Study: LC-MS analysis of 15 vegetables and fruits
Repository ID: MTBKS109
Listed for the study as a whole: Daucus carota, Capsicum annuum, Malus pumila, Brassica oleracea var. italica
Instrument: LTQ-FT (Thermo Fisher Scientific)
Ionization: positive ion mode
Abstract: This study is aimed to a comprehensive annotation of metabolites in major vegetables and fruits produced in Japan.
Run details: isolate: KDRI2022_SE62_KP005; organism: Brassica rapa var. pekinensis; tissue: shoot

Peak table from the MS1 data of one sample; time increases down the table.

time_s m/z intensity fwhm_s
4115 318.300 8.8e3 17
4115 962.234 8.1e3 40
4119 748.639 1.1e4 84
4119 613.688 7.6e3 134
4119 839.163 4.9e3 76
4123 336.289 1.8e4 15
4123 967.415 7.0e3 96
4127 396.292 1.2e4 15
4127 856.457 9.7e3 28
4127 395.222 5.9e3 436
4127 839.430 5.7e3 19
4127 857.444 5.2e3 15
4130 583.254 3.6e4 21
4130 492.271 2.6e4 17
4130 964.823 8.5e3 93
4134 670.703 6.9e3 99
4137 550.313 1.8e4 17
4137 207.159 6.5e3 111
4140 237.087 7.6e3 697
4144 465.298 7.5e3 273
4147 749.421 4.5e3 47
4154 328.285 4.9e4 18
4158 426.288 4.5e3 95
4166 532.305 9.3e3 25
4166 342.300 7.3e3 21
4170 748.639 9.4e3 81
4173 670.712 4.9e3 17
4173 1120.609 4.8e3 37
4178 534.319 4.0e4 25
4178 280.154 2.1e4 25
4178 675.747 1.6e4 47
4178 959.679 5.7e3 38
4178 316.284 4.7e3 18
4183 291.195 2.3e4 25
4183 592.361 2.1e4 22
4183 383.258 6.3e3 275
4183 376.175 4.6e3 18
4188 311.185 6.0e3 22
4188 413.217 4.8e3 25
4203 399.235 4.6e3 51
